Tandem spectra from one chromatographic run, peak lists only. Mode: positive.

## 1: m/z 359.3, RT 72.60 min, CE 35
349.0 / 14%, 341.8 / 6%, 341.2 / 100%, 309.5 / 9%, 269.1 / 8%, 265.3 / 22%
256.2 / 5%, 253.3 / 5%, 251.2 / 24%, 247.0 / 7%, 233.4 / 5%, 215.5 / 29%
203.8 / 12%, 163.2 / 5%

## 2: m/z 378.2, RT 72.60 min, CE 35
361.1 / 32%, 360.3 / 100%, 342.9 / 18%, 298.6 / 29%, 289.0 / 19%, 225.2 / 28%
196.9 / 30%, 177.3 / 42%, 151.1 / 18%, 141.0 / 27%, 133.1 / 27%, 126.9 / 56%
125.1 / 35%, 120.0 / 36%

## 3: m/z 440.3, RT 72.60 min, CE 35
431.9 / 13%, 430.6 / 18%, 422.3 / 100%, 418.7 / 12%, 404.5 / 13%, 393.7 / 19%
391.0 / 9%, 387.3 / 22%, 355.1 / 12%, 353.3 / 9%, 336.6 / 13%, 177.2 / 11%
159.0 / 11%, 133.1 / 11%

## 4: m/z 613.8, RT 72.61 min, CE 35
605.4 / 53%, 595.7 / 100%, 541.7 / 14%, 540.7 / 18%, 508.4 / 19%, 507.5 / 19%
496.3 / 22%, 461.1 / 39%, 429.3 / 14%, 414.7 / 32%, 403.7 / 15%, 385.2 / 13%
374.9 / 17%, 324.2 / 18%

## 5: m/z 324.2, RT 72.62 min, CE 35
268.2 / 100%

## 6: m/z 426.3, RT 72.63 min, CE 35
410.2 / 14%, 409.1 / 9%, 408.1 / 100%, 398.0 / 26%, 391.0 / 25%, 348.5 / 15%
303.2 / 12%, 301.6 / 18%, 257.8 / 16%, 253.1 / 16%, 243.1 / 20%, 222.8 / 13%
183.1 / 11%, 150.9 / 12%

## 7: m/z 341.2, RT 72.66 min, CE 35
328.5 / 4%, 325.3 / 100%, 307.2 / 3%, 294.1 / 2%, 249.5 / 2%

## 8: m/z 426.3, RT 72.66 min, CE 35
409.2 / 100%, 408.1 / 24%, 406.2 / 15%, 395.5 / 21%, 390.5 / 18%, 380.3 / 25%
363.2 / 18%, 360.4 / 19%, 271.5 / 12%, 242.8 / 20%, 240.4 / 15%, 187.2 / 16%
179.2 / 34%, 167.7 / 11%

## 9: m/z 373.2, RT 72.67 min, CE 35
364.3 / 9%, 356.4 / 16%, 355.4 / 100%, 342.0 / 8%, 339.1 / 5%, 327.3 / 9%
309.9 / 4%, 281.5 / 5%, 279.3 / 26%, 265.2 / 9%, 251.3 / 7%, 217.1 / 6%
189.3 / 4%, 119.0 / 12%

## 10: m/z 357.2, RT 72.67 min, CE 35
351.2 / 3%, 341.2 / 100%, 328.3 / 5%, 323.2 / 3%, 317.0 / 3%, 313.3 / 3%
310.4 / 4%, 287.3 / 4%, 285.2 / 3%, 265.4 / 11%, 251.3 / 19%, 247.2 / 4%
179.0 / 2%, 151.0 / 2%

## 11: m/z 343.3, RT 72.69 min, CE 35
325.3 / 100%, 307.3 / 7%, 302.1 / 2%

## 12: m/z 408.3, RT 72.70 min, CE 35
391.1 / 32%, 390.2 / 100%, 384.7 / 15%, 376.9 / 10%, 362.2 / 7%, 355.2 / 11%
341.3 / 21%, 315.5 / 15%, 301.0 / 8%, 283.3 / 8%, 282.1 / 6%, 271.2 / 8%
257.1 / 7%, 206.0 / 10%

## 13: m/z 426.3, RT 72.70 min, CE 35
417.6 / 30%, 411.4 / 21%, 409.3 / 50%, 408.2 / 100%, 407.3 / 17%, 397.3 / 10%
390.9 / 30%, 368.5 / 10%, 366.3 / 22%, 340.6 / 22%, 336.1 / 18%, 294.8 / 11%
245.1 / 15%, 172.9 / 10%

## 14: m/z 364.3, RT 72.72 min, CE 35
347.1 / 29%, 346.2 / 100%, 340.4 / 11%, 333.1 / 11%, 329.1 / 17%, 327.9 / 8%
300.6 / 9%, 295.2 / 11%, 223.2 / 8%, 159.0 / 12%, 151.1 / 15%, 146.9 / 14%
127.2 / 9%, 112.9 / 7%

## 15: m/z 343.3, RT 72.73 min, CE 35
325.3 / 100%, 307.2 / 4%, 301.7 / 3%, 297.1 / 2%

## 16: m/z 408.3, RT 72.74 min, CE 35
391.3 / 88%, 390.3 / 100%, 373.1 / 44%, 363.5 / 13%, 355.5 / 8%, 341.6 / 9%
337.2 / 65%, 323.2 / 17%, 320.6 / 8%, 306.2 / 11%, 289.2 / 43%, 278.8 / 14%
269.5 / 19%

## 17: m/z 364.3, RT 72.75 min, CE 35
347.1 / 20%, 346.4 / 72%, 329.1 / 36%, 328.3 / 49%, 322.8 / 15%, 315.0 / 62%
277.2 / 100%, 223.4 / 46%, 213.4 / 13%, 207.1 / 28%, 159.3 / 13%, 156.9 / 18%
113.0 / 26%, 111.0 / 24%

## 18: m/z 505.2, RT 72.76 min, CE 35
504.9 / 10%, 495.9 / 10%, 487.3 / 18%, 473.0 / 5%, 445.2 / 5%, 442.3 / 6%
441.0 / 7%, 418.9 / 10%, 372.4 / 6%, 347.3 / 19%, 307.2 / 5%, 253.2 / 100%
223.0 / 7%, 222.1 / 7%

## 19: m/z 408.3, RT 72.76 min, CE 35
391.2 / 69%, 390.4 / 100%, 377.2 / 18%, 363.1 / 14%, 359.2 / 22%, 357.2 / 18%
355.1 / 40%, 343.8 / 17%, 341.4 / 32%, 337.3 / 94%, 265.6 / 16%, 241.0 / 19%
177.1 / 20%, 155.0 / 15%

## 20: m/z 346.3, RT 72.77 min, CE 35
337.3 / 26%, 329.2 / 53%, 328.2 / 100%, 311.2 / 64%, 293.3 / 54%, 275.2 / 68%
227.0 / 29%, 223.2 / 58%, 215.2 / 35%, 206.9 / 23%, 183.0 / 23%, 169.0 / 26%
167.1 / 23%, 122.9 / 32%

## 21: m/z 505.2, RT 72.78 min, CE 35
487.5 / 6%, 486.7 / 15%, 469.2 / 5%, 459.2 / 4%, 441.2 / 5%, 437.1 / 5%
429.2 / 8%, 377.0 / 3%, 325.2 / 3%, 313.2 / 3%, 310.3 / 4%, 285.2 / 3%
255.0 / 3%, 253.1 / 100%

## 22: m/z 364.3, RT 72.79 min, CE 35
355.3 / 25%, 347.1 / 56%, 346.1 / 100%, 333.1 / 60%, 328.8 / 86%, 319.2 / 42%
259.3 / 46%, 237.2 / 33%, 187.1 / 30%, 175.2 / 29%, 152.9 / 23%, 143.3 / 37%
136.9 / 24%, 109.0 / 22%

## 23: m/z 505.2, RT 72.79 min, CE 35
460.1 / 31%, 457.1 / 22%, 452.6 / 37%, 447.0 / 100%, 431.3 / 26%, 429.5 / 27%
413.6 / 39%, 384.5 / 45%, 375.3 / 25%, 371.0 / 24%, 327.2 / 57%, 255.2 / 23%
254.2 / 25%, 253.2 / 65%

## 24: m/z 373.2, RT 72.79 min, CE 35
355.4 / 100%, 339.6 / 10%, 337.2 / 4%, 310.3 / 23%, 309.1 / 6%, 293.8 / 10%
285.2 / 5%, 279.5 / 12%, 265.2 / 5%, 241.1 / 5%, 214.9 / 6%, 209.2 / 9%
196.9 / 8%, 174.9 / 10%

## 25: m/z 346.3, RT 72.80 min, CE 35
329.2 / 96%, 328.2 / 100%, 310.5 / 69%, 308.6 / 20%, 301.3 / 20%, 296.8 / 40%
293.3 / 80%, 275.4 / 53%, 257.2 / 24%, 255.2 / 19%, 249.4 / 15%, 237.2 / 19%
217.0 / 21%, 109.0 / 19%

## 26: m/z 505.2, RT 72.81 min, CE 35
486.8 / 4%, 481.8 / 3%, 432.8 / 3%, 421.1 / 3%, 419.2 / 3%, 413.1 / 3%
385.3 / 3%, 359.5 / 2%, 253.2 / 100%, 211.4 / 5%, 179.0 / 3%

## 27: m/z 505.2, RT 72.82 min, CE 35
497.1 / 13%, 488.5 / 49%, 487.8 / 24%, 475.0 / 26%, 450.2 / 8%, 446.4 / 6%
438.9 / 11%, 392.0 / 16%, 369.5 / 18%, 313.0 / 15%, 255.1 / 15%, 254.2 / 35%
253.3 / 100%, 214.6 / 7%

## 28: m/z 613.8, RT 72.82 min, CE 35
605.4 / 23%, 596.1 / 100%, 595.2 / 79%, 582.7 / 19%, 568.2 / 24%, 473.1 / 29%
469.4 / 25%, 435.3 / 26%, 399.9 / 32%, 397.1 / 58%, 361.0 / 23%, 299.4 / 21%
295.4 / 25%, 195.2 / 47%

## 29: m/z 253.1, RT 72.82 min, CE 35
240.2 / 8%, 239.1 / 54%, 237.2 / 12%, 226.1 / 21%, 225.4 / 6%, 212.2 / 6%
211.1 / 9%, 169.1 / 6%, 167.0 / 6%, 153.0 / 16%, 152.0 / 94%, 151.0 / 100%
130.0 / 13%, 129.1 / 17%

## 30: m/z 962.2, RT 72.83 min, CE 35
944.4 / 26%, 739.4 / 100%, 338.1 / 40%

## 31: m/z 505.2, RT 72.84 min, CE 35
475.1 / 63%, 448.5 / 80%, 446.2 / 24%, 424.9 / 32%, 414.8 / 33%, 262.1 / 72%
254.1 / 91%, 253.5 / 100%

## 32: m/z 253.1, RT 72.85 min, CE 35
239.1 / 27%, 237.1 / 26%, 226.2 / 8%, 208.4 / 5%, 198.0 / 8%, 179.0 / 9%
167.9 / 12%, 155.3 / 6%, 153.0 / 20%, 152.0 / 100%, 151.1 / 65%, 141.2 / 6%
130.0 / 18%, 128.9 / 6%

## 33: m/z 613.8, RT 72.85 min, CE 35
596.4 / 94%, 583.2 / 23%, 578.3 / 35%, 577.3 / 100%, 568.2 / 26%, 546.3 / 46%
534.9 / 48%, 501.4 / 21%, 407.7 / 90%, 343.2 / 94%, 322.7 / 62%

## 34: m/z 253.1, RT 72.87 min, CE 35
240.1 / 20%, 239.1 / 27%, 238.4 / 8%, 237.1 / 17%, 227.2 / 6%, 226.0 / 36%
199.1 / 14%, 198.3 / 22%, 153.0 / 41%, 152.1 / 78%, 151.0 / 100%, 129.9 / 18%
129.0 / 7%, 124.0 / 6%

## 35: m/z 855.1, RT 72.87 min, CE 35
605.3 / 62%, 557.3 / 100%

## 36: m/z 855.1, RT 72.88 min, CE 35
794.2 / 10%, 673.9 / 25%, 603.2 / 100%, 513.2 / 21%

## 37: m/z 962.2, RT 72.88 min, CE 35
943.3 / 79%, 915.2 / 57%, 659.1 / 100%, 586.3 / 68%

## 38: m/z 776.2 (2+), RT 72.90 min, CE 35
1052.0 / 98%, 855.1 / 100%, 759.0 / 31%, 753.0 / 63%, 741.8 / 21%, 716.2 / 10%
711.3 / 12%, 683.5 / 36%, 559.3 / 20%, 373.1 / 49%

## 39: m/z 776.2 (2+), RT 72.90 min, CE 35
1450.7 / 21%, 1256.5 / 26%, 776.2 / 34%, 759.5 / 86%, 732.9 / 15%, 723.3 / 24%
713.4 / 89%, 709.7 / 50%, 700.3 / 22%, 655.6 / 17%, 592.8 / 12%, 527.3 / 26%
525.1 / 100%, 524.2 / 46%

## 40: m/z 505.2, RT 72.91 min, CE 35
488.9 / 21%, 473.2 / 23%, 463.2 / 42%, 421.4 / 13%, 393.7 / 12%, 380.2 / 54%
379.5 / 11%, 357.2 / 10%, 277.2 / 15%, 255.8 / 18%, 255.0 / 45%, 254.1 / 100%
253.2 / 33%, 241.2 / 11%

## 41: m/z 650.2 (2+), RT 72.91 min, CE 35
524.3 / 100%, 398.4 / 3%

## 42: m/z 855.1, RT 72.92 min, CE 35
846.7 / 20%, 837.2 / 18%, 812.8 / 10%, 809.6 / 11%, 767.9 / 15%, 688.8 / 17%
603.3 / 100%, 602.5 / 18%, 601.2 / 11%, 578.5 / 12%, 559.7 / 13%, 464.3 / 15%
351.3 / 26%, 286.0 / 21%

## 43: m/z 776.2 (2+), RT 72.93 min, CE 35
955.4 / 60%, 927.1 / 89%, 747.9 / 80%, 740.4 / 100%, 690.1 / 41%, 649.6 / 36%
644.3 / 44%, 628.3 / 84%, 570.3 / 64%, 523.2 / 29%, 471.2 / 41%, 451.8 / 42%
418.3 / 29%, 325.0 / 35%

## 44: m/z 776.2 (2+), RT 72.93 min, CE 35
1057.9 / 18%, 759.2 / 22%, 758.2 / 81%, 683.3 / 89%, 648.5 / 69%, 624.4 / 72%
524.0 / 100%, 501.9 / 8%, 396.5 / 10%, 325.0 / 35%, 253.3 / 12%

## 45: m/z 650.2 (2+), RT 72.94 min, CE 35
524.2 / 100%, 398.0 / 4%

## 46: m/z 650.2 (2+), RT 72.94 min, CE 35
524.3 / 100%

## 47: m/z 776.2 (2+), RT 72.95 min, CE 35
778.0 / 33%, 760.3 / 23%, 759.1 / 85%, 746.2 / 28%, 744.4 / 29%, 710.4 / 48%
679.4 / 44%, 662.5 / 28%, 656.5 / 24%, 650.6 / 57%, 557.3 / 50%, 525.6 / 24%
524.8 / 100%, 461.2 / 44%

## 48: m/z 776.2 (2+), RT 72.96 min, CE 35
1238.8 / 39%, 1221.7 / 58%, 1111.5 / 80%, 943.3 / 32%, 758.9 / 82%, 758.3 / 57%
753.2 / 54%, 749.3 / 31%, 655.3 / 98%, 598.3 / 51%, 525.1 / 71%, 523.9 / 100%
453.0 / 69%, 352.3 / 43%

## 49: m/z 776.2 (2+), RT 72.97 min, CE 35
739.7 / 56%, 717.4 / 100%, 688.1 / 17%, 655.4 / 29%, 649.7 / 86%, 613.6 / 30%
407.4 / 15%, 208.4 / 65%

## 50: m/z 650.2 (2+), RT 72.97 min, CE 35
524.1 / 100%, 398.2 / 3%

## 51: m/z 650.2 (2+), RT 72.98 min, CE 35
524.8 / 5%, 524.1 / 100%

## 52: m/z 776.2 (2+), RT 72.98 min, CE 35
759.5 / 100%, 758.7 / 24%, 723.0 / 24%, 707.8 / 56%, 588.4 / 28%, 543.1 / 27%
525.4 / 22%, 524.7 / 30%, 523.8 / 24%, 521.3 / 23%, 506.8 / 69%, 483.4 / 19%
478.3 / 42%, 468.3 / 28%

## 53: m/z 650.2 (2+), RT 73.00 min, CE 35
524.1 / 100%, 398.2 / 4%

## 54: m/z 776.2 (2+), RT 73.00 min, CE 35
1544.9 / 41%, 1539.1 / 37%, 767.8 / 70%, 759.2 / 96%, 756.4 / 45%, 747.0 / 12%
740.4 / 100%, 732.8 / 31%, 688.5 / 21%, 651.4 / 51%, 569.7 / 13%, 506.2 / 24%
327.6 / 17%

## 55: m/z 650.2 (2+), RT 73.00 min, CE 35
525.3 / 4%, 524.5 / 100%

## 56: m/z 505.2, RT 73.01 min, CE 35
489.3 / 92%, 487.7 / 18%, 479.1 / 20%, 475.4 / 41%, 470.8 / 45%, 461.2 / 66%
419.3 / 19%, 402.9 / 15%, 312.9 / 37%, 307.0 / 15%, 306.1 / 14%, 255.3 / 33%
253.1 / 100%, 237.1 / 13%

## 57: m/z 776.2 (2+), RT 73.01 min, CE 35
1478.0 / 35%, 778.5 / 32%, 760.2 / 60%, 759.0 / 85%, 651.7 / 100%, 650.9 / 36%
642.1 / 66%, 566.5 / 22%, 561.2 / 23%, 525.9 / 27%, 524.8 / 27%, 507.8 / 21%
507.0 / 32%, 366.8 / 28%

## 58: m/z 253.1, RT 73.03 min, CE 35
253.2 / 62%, 238.1 / 16%, 235.3 / 4%, 225.3 / 16%, 211.0 / 16%, 198.2 / 4%
197.1 / 24%, 183.3 / 4%, 151.0 / 100%, 142.1 / 5%, 130.0 / 10%, 129.2 / 4%
118.9 / 6%, 115.0 / 4%

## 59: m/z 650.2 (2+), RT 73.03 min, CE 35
525.3 / 5%, 524.5 / 100%

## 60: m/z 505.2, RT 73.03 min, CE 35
489.5 / 35%, 488.8 / 29%, 462.4 / 11%, 461.3 / 15%, 457.4 / 20%, 449.5 / 10%
433.4 / 18%, 424.4 / 18%, 395.2 / 15%, 293.1 / 12%, 255.2 / 67%, 254.1 / 100%
253.0 / 65%, 195.3 / 12%

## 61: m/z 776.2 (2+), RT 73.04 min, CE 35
778.0 / 44%, 759.8 / 53%, 758.9 / 100%, 642.2 / 18%, 615.7 / 5%, 610.3 / 11%
603.1 / 5%, 526.3 / 21%, 524.9 / 63%, 507.9 / 15%, 507.0 / 52%, 443.5 / 17%
393.4 / 10%, 367.2 / 4%

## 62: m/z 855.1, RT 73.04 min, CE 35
813.6 / 2%, 812.0 / 2%, 753.6 / 3%, 623.1 / 2%, 613.5 / 16%, 606.0 / 28%
605.1 / 100%, 604.4 / 16%, 603.4 / 9%, 353.1 / 14%, 351.1 / 3%

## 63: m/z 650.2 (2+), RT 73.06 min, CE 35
525.3 / 7%, 524.5 / 100%

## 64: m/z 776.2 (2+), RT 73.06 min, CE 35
964.7 / 17%, 776.2 / 28%, 760.1 / 78%, 758.7 / 100%, 742.5 / 16%, 693.3 / 31%
674.2 / 42%, 651.6 / 16%, 579.4 / 20%, 526.0 / 26%, 507.0 / 55%, 489.1 / 24%
461.1 / 37%, 433.2 / 16%

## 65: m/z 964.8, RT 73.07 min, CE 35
829.2 / 45%, 738.0 / 43%, 714.6 / 25%, 712.8 / 100%, 670.5 / 24%, 650.5 / 9%
460.3 / 25%

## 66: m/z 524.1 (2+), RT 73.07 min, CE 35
418.2 / 2%, 398.3 / 100%

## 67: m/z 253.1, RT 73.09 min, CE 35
253.2 / 34%, 238.2 / 35%, 226.3 / 5%, 225.1 / 2%, 197.2 / 9%, 185.2 / 6%
179.0 / 2%, 178.2 / 4%, 167.1 / 4%, 165.2 / 5%, 152.1 / 4%, 150.9 / 100%
128.9 / 11%

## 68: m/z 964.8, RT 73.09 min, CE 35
911.3 / 39%, 739.1 / 33%, 712.4 / 82%, 650.8 / 100%, 611.8 / 74%, 589.5 / 32%
458.9 / 37%

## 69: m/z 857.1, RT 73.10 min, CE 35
843.6 / 5%, 816.4 / 5%, 774.2 / 13%, 732.9 / 6%, 661.1 / 4%, 622.5 / 3%
607.0 / 100%, 606.2 / 73%, 563.0 / 6%, 476.3 / 21%, 365.7 / 3%

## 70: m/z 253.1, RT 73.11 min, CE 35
253.1 / 100%, 239.2 / 1%, 238.1 / 2%, 226.1 / 1%, 225.1 / 2%, 197.2 / 1%
185.1 / 1%, 166.9 / 1%, 151.9 / 5%, 151.0 / 19%, 129.0 / 2%

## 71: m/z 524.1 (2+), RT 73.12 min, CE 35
398.4 / 100%

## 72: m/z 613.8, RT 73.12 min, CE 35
599.4 / 7%, 596.1 / 18%, 595.1 / 28%, 568.7 / 9%, 567.0 / 28%, 501.7 / 3%
487.4 / 18%, 486.7 / 14%, 378.3 / 4%, 361.1 / 100%, 344.0 / 6%, 317.0 / 6%
315.1 / 16%, 253.1 / 12%

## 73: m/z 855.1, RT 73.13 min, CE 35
836.5 / 22%, 679.3 / 6%, 621.3 / 7%, 604.0 / 18%, 603.2 / 100%, 602.4 / 41%
560.2 / 8%, 351.0 / 4%

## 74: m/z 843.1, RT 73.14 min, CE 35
628.5 / 8%, 591.9 / 37%, 590.1 / 100%

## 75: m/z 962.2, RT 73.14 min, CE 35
915.8 / 59%, 761.4 / 45%, 709.8 / 100%, 324.0 / 74%

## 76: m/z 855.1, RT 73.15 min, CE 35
841.9 / 4%, 837.5 / 18%, 791.0 / 5%, 728.8 / 9%, 603.9 / 7%, 603.1 / 100%
601.5 / 11%, 561.1 / 13%, 391.7 / 4%, 351.2 / 18%

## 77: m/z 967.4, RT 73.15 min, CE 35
700.7 / 67%, 679.8 / 100%, 461.2 / 83%

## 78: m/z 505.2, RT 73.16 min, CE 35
253.1 / 100%

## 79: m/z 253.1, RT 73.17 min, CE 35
253.1 / 100%, 239.2 / 2%, 238.1 / 3%, 226.0 / 1%, 225.2 / 2%, 197.1 / 1%
167.1 / 1%, 152.0 / 4%, 151.0 / 17%, 129.0 / 2%

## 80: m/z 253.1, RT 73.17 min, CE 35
253.2 / 61%, 239.1 / 5%, 238.1 / 18%, 225.7 / 6%, 225.0 / 10%, 211.1 / 4%
197.2 / 10%, 183.0 / 3%, 179.2 / 6%, 157.1 / 2%, 154.2 / 3%, 151.0 / 100%
128.8 / 13%, 115.0 / 2%

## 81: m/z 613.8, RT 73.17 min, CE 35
602.7 / 5%, 596.1 / 18%, 595.3 / 6%, 590.9 / 4%, 571.7 / 4%, 568.1 / 38%
567.2 / 49%, 487.8 / 13%, 487.1 / 33%, 473.5 / 6%, 362.1 / 14%, 361.0 / 100%
316.2 / 11%, 315.0 / 24%

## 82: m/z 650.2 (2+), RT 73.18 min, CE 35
525.2 / 100%, 524.5 / 64%, 398.4 / 3%

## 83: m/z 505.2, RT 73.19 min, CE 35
253.1 / 100%

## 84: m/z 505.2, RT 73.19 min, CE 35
463.0 / 4%, 461.0 / 4%, 448.6 / 5%, 445.3 / 4%, 441.9 / 3%, 436.3 / 5%
417.4 / 6%, 392.0 / 4%, 334.4 / 13%, 313.4 / 4%, 310.1 / 8%, 270.9 / 5%
254.1 / 100%, 253.2 / 69%

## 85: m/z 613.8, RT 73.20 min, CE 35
598.3 / 14%, 596.8 / 18%, 595.9 / 34%, 595.0 / 17%, 568.7 / 18%, 567.3 / 22%
488.2 / 15%, 487.4 / 14%, 361.1 / 100%, 344.0 / 23%, 336.1 / 14%, 317.0 / 33%
315.2 / 32%, 253.2 / 19%

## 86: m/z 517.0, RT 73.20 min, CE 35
499.2 / 2%, 400.6 / 5%, 399.6 / 7%, 398.9 / 12%, 392.0 / 5%, 391.2 / 24%
390.4 / 100%

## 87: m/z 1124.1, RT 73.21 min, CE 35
1105.6 / 51%, 992.2 / 86%, 991.2 / 31%, 966.0 / 85%, 871.2 / 26%, 830.7 / 100%
829.2 / 83%, 821.0 / 64%

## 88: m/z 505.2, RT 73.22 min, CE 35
253.1 / 100%

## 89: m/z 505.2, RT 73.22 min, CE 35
488.2 / 11%, 487.6 / 23%, 477.6 / 9%, 368.3 / 10%, 367.2 / 9%, 365.4 / 8%
347.2 / 7%, 313.1 / 25%, 310.4 / 11%, 303.1 / 8%, 254.3 / 86%, 253.1 / 100%
209.2 / 12%, 179.1 / 8%

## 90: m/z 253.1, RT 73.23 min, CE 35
240.2 / 13%, 239.2 / 31%, 227.2 / 9%, 226.1 / 28%, 198.0 / 7%, 186.1 / 12%
180.0 / 8%, 179.0 / 6%, 169.9 / 6%, 153.0 / 32%, 152.0 / 100%, 151.0 / 80%
130.0 / 7%, 128.9 / 9%

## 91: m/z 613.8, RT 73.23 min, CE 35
596.1 / 47%, 595.2 / 34%, 574.2 / 40%, 568.5 / 36%, 567.1 / 65%, 517.5 / 35%
455.0 / 19%, 369.3 / 14%, 362.1 / 100%, 361.0 / 14%, 343.8 / 16%, 316.1 / 31%
262.9 / 24%, 253.2 / 22%

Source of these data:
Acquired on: LTQ-FT (Thermo Fisher Scientific)
Run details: blank injection
Title: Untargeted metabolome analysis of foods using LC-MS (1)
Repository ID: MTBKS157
